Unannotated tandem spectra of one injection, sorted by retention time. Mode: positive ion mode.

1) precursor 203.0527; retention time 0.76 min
91.051	109
112.042	68
115.052	152
117.064	68
118.067	999
130.060	70
131.018	72
132.022	56
132.081	170
142.061	230
143.069	220
144.080	109
146.061	365
155.025	46
161.035	82
170.061	124

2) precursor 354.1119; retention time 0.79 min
108.013	87
117.028	52
127.036	97
135.042	220
136.056	60
143.017	160
145.029	108
161.025	110
163.038	999
185.021	100
191.034	77
193.042	58
203.044	185
204.035	62
209.033	93
215.041	120
215.138	104
245.051	649
263.058	261
275.057	243
295.090	66
337.115	79

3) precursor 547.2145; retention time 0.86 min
144.078	62
146.059	249
159.090	57
188.069	999
189.073	168
205.097	58

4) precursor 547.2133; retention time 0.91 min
144.079	51
146.060	203
159.091	46
188.070	999
189.072	113
205.098	85

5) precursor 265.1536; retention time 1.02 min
106.037	58
107.008	73
110.070	76
117.032	311
132.075	48
134.038	108
137.054	75
145.026	999
146.030	101
149.055	289
163.042	119
177.056	274

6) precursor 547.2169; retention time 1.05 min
146.059	236
159.091	55
188.070	999
189.073	109
205.098	54

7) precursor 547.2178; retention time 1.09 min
144.082	76
146.060	245
159.090	79
188.071	999
189.074	105
205.096	76

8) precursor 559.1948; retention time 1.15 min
132.080	42
144.080	52
146.060	233
159.091	44
188.070	999
189.072	133
205.095	48

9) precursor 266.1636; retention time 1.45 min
105.070	45
112.112	173
117.039	53
119.052	45
123.043	999
124.046	58
129.135	95
145.027	113
165.057	115
177.054	52
222.111	437
223.116	70

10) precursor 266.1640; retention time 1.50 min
112.113	204
117.032	235
123.044	999
124.049	49
128.043	71
135.047	150
137.054	61
145.026	317
146.042	56
149.058	235
163.038	113
165.052	112
177.052	135
222.110	547
223.120	46
249.122	43

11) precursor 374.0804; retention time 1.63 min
97.026	96
133.031	58
135.040	383
143.120	122
145.028	77
146.028	81
163.038	999
164.049	56
175.048	77
193.027	73
200.990	66
204.985	60
215.053	88
218.998	53
237.001	86
255.018	130
267.025	53
273.032	167
274.036	64
311.101	56
328.145	83
331.069	86
341.055	122
359.068	220
360.053	53
371.176	92

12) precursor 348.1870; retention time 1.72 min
112.110	160
119.047	89
123.044	999
124.041	115
129.146	59
133.096	119
136.092	63
137.054	236
149.068	97
163.034	65
164.075	93
165.057	238
181.069	87
182.077	78
207.068	165
209.060	82
221.103	54
222.111	975
223.115	245
258.142	82
266.159	82
292.228	56
293.182	789
294.184	134
299.084	100
310.218	65
329.096	80
329.323	80
331.149	69

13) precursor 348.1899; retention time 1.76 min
112.108	83
119.081	60
123.043	999
124.046	56
129.131	92
135.047	60
137.063	87
138.071	78
163.034	93
165.046	64
176.970	65
184.083	60
207.046	47
216.123	72
221.138	64
222.113	860
223.120	154
233.155	60
243.115	49
253.146	60
264.171	65
271.099	87
281.116	62
281.191	62
293.186	943
294.189	167
301.126	74
310.201	49
330.210	47
333.168	41
345.115	118
348.190	57

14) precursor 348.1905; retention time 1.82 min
99.039	50
112.108	41
119.047	57
121.080	40
123.043	999
124.052	61
129.135	68
135.113	76
137.056	85
145.023	41
165.053	51
198.074	67
214.123	46
222.112	743
223.114	134
284.179	44
293.186	518
294.182	84
301.122	64
310.218	42
327.141	42
330.201	100
345.114	89

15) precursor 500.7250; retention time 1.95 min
123.044	295
124.050	104
129.136	119
130.045	159
137.058	381
155.113	116
163.057	134
165.052	135
169.130	253
175.074	161
179.015	408
187.073	104
195.011	136
199.074	98
222.112	999
223.118	115
251.105	216
262.114	110
279.099	316
286.171	321
287.176	144
293.183	470
310.213	203
311.126	274
323.129	151
349.165	104
367.270	112
372.176	94
375.168	102
376.181	191
376.672	99
427.703	116
436.200	186
463.209	641
463.706	427
464.203	165

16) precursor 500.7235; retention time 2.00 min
123.043	975
130.049	163
137.059	514
161.055	184
222.114	693
223.121	160
251.106	333
254.084	178
259.075	124
262.113	264
278.084	339
279.104	465
291.102	186
292.110	210
293.187	606
294.150	499
311.125	680
312.132	158
323.133	178
325.154	182
337.147	135
349.154	157
376.174	736
376.676	204
377.171	295
381.184	314
427.690	201
428.184	131
436.199	492
463.205	999
463.708	665
464.211	184
469.200	195
471.179	145
492.703	130
500.719	148

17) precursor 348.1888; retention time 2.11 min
100.075	46
109.096	42
112.112	139
123.043	990
124.049	100
129.139	49
165.053	143
222.112	999
223.116	174
266.246	102
268.262	56
276.232	44
292.218	57
293.184	686
294.189	177
303.053	52
310.235	117
312.251	53
328.246	313
329.254	66
346.257	301

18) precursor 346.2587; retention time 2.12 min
112.114	93
123.044	928
124.043	67
137.057	50
163.040	44
165.054	142
222.111	999
223.114	64
243.063	93
266.239	102
292.227	77
293.184	430
303.047	145
310.235	145
328.243	204
329.244	73
340.995	145

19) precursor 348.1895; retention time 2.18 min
112.111	68
123.044	999
124.047	62
165.054	111
222.112	999
223.115	155
293.185	616
294.189	113

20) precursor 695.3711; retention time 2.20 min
123.045	57
165.055	48
222.115	888
223.116	96
293.188	254
294.190	47
457.234	46
531.318	57
695.372	999

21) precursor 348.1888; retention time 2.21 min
112.113	81
123.044	943
124.048	62
137.059	46
165.054	94
222.113	999
223.116	133
293.188	641
294.191	89
303.048	57
340.993	52

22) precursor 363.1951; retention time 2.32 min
100.081	63
107.094	69
109.097	67
112.078	84
123.042	578
124.048	91
132.049	73
153.052	280
154.056	67
165.050	116
167.083	48
192.086	60
193.047	84
203.055	97
219.100	65
221.123	50
222.114	999
223.113	211
224.127	47
235.101	56
252.124	144
253.131	93
255.211	60
256.096	65
293.186	641
294.191	192
295.204	78
303.047	50
312.080	60
313.090	75
320.143	84
323.198	149
324.198	56
332.182	71

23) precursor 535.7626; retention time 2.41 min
112.076	57
305.081	41
325.103	50
337.107	69
414.331	68
456.201	103
456.704	82
457.204	224
457.712	102
526.757	515
527.261	254
527.765	999
528.267	579
528.766	233
529.268	72
535.762	96

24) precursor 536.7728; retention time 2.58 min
137.058	69
161.132	59
167.071	42
201.057	59
207.074	55
209.079	49
255.213	70
287.051	43
289.065	41
305.077	97
325.105	50
337.106	112
414.339	56
432.342	61
435.273	62
456.202	65
457.205	999
457.708	308
458.213	143
526.759	42
527.259	108
527.761	990
528.268	571
528.769	362
529.275	185
529.760	60
536.769	222

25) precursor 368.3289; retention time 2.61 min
280.226	999
281.229	193
351.298	265
352.300	61
368.323	161

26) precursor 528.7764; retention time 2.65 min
115.038	6
145.049	7
161.131	7
255.208	9
416.350	57
417.352	17
457.206	83
457.707	33
458.209	10
462.752	5
519.765	34
520.261	37
520.764	16
521.261	9
528.773	999

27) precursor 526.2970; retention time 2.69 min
97.026	130
109.029	68
115.041	173
127.037	143
133.045	71
145.048	92
159.119	60
161.131	143
241.058	60
255.211	224
273.217	68
289.052	173
293.185	64
358.160	61
414.338	56
416.351	999
417.353	341
426.330	75
428.351	98
429.347	87
431.338	70
432.347	117
457.203	936
457.710	390
462.750	95
473.239	71
479.135	103
514.266	72
518.751	78
519.765	409
520.260	318
520.769	99

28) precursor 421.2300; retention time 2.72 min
97.027	44
106.029	75
124.039	209
125.039	47
162.123	57
250.067	44
268.081	236
340.202	928
340.705	520
341.207	89
394.311	57
412.320	999
413.324	277
414.332	44
417.353	40

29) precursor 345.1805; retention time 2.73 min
94.042	42
122.033	51
130.042	57
137.055	159
147.044	53
167.071	49
172.074	62
196.097	65
201.059	41
219.067	67
220.088	85
224.116	83
225.103	77
237.105	176
239.121	41
249.097	54
251.114	53
252.117	135
253.135	216
269.132	77
279.108	48
281.128	999
282.135	138
289.082	46
313.149	340

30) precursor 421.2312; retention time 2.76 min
97.028	67
106.028	114
107.035	47
109.026	53
124.038	494
162.129	47
250.070	63
268.081	484
340.201	999
340.705	415
341.208	625
341.711	312
342.211	66
394.306	68
412.321	879
413.323	329
414.333	444
415.340	111

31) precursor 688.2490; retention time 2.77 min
130.049	82
131.050	251
137.060	490
145.060	83
147.043	142
147.115	185
151.039	592
163.072	178
175.070	106
177.080	94
181.048	158
191.070	999
192.074	165
193.033	320
203.071	100
205.086	78
221.080	107
255.212	224
263.090	118
265.083	127
271.097	84
293.086	88
295.094	85
327.125	141
329.135	219
337.104	88
355.119	223
356.116	141
359.147	95
369.125	78
387.142	487
388.141	78
422.228	127
457.209	157
517.186	196
594.789	109

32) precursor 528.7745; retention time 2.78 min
93.067	12
109.099	13
115.038	19
124.112	14
133.050	18
145.101	13
146.102	17
161.133	13
169.094	14
255.207	15
414.335	60
415.326	19
416.353	76
417.355	20
432.356	12
437.690	17
456.204	28
456.696	21
457.211	69
457.707	55
458.215	13
462.750	15
464.227	19
498.743	13
500.250	12
518.752	26
519.252	16
519.765	66
520.260	38
520.768	42
521.279	11
525.804	15
526.248	15
526.756	152
527.256	109
528.772	999

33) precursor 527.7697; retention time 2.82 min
97.027	11
114.090	9
115.039	11
126.126	12
145.049	19
159.116	12
161.131	31
163.055	10
253.192	10
255.210	32
256.214	9
273.223	10
314.158	8
329.077	14
357.833	16
358.172	90
358.840	15
364.175	14
414.334	32
415.336	18
416.351	155
417.355	38
447.744	11
456.197	40
456.697	13
457.207	137
457.708	60
458.207	22
461.746	10
479.135	13
518.758	20
519.257	31
519.766	99
520.264	99
520.763	31
527.764	999

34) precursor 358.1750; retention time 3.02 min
97.028	428
119.077	209
127.040	227
147.114	540
158.990	248
159.114	218
161.130	823
162.137	187
173.135	200
182.035	180
191.039	720
201.003	742
213.011	182
219.017	479
237.026	765
242.057	477
246.122	185
248.054	466
255.211	999
256.209	466
257.057	364
261.029	549
263.060	520
272.071	340
273.221	711
279.034	664
285.033	301
291.044	272
310.797	324
311.133	194
316.258	223
317.685	394
318.176	171
321.049	209
326.695	333
358.175	268

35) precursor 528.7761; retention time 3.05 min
145.051	5
161.131	9
255.212	7
416.351	34
417.354	10
457.207	59
457.708	24
458.208	8
462.755	6
519.770	30
520.264	34
520.764	13
528.776	999

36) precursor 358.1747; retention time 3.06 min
93.068	241
109.101	196
133.101	178
147.108	167
155.023	167
158.998	260
159.121	178
161.133	999
182.035	395
185.037	199
191.037	652
201.004	374
219.020	559
237.027	368
242.055	615
248.055	230
254.058	162
255.211	686
257.063	474
261.029	978
263.064	252
273.220	368
274.229	193
279.036	379
285.028	241
297.024	228
303.038	254
308.074	594
315.034	379
315.231	199
316.262	297
321.044	159
329.076	220
330.278	170
338.083	358
345.050	302

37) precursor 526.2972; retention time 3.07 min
97.029	65
115.039	58
124.110	41
126.126	59
127.039	64
133.050	51
145.048	115
161.130	167
255.211	141
256.214	52
273.222	74
306.156	40
358.171	48
414.334	45
416.352	829
417.356	266
418.357	46
447.748	46
456.194	56
457.207	999
457.710	276
458.217	60
462.751	49
463.246	46
479.132	42
519.767	532
520.263	455
520.762	190
521.264	52

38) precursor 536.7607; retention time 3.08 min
95.046	64
109.036	77
140.146	95
145.049	80
161.133	101
255.211	111
273.218	100
275.198	63
367.153	79
416.347	73
430.361	207
431.372	139
455.256	56
457.211	358
457.717	191
458.214	77
470.254	96
506.246	64
526.772	275
527.274	398
527.773	204
528.271	88
533.760	98
534.775	999

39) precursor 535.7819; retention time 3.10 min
145.050	7
161.131	10
255.209	8
430.365	26
431.371	12
457.205	34
457.709	14
458.208	7
469.756	6
526.773	26
527.268	27
527.772	14
528.269	6
535.781	999

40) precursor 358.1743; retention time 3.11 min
91.055	779
97.033	448
113.016	385
137.056	393
158.992	378
161.131	488
181.052	385
191.041	370
201.007	346
202.096	393
219.011	456
219.086	425
233.055	448
242.055	621
243.015	346
247.077	425
248.054	401
255.207	527
257.225	378
261.029	519
263.066	999
266.051	362
273.230	433
274.223	338
279.044	692
289.088	448
307.090	787
308.087	370
309.115	409
314.819	354
316.265	354
326.688	464
327.114	385
329.076	724
338.808	354
352.053	401

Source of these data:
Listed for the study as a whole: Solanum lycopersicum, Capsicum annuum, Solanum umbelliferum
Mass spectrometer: micrOTOF-Q II
Extract: ethyl acetate:methanol:water 2:2:1
Material: stem
Project: 3D Nightshades MTQ
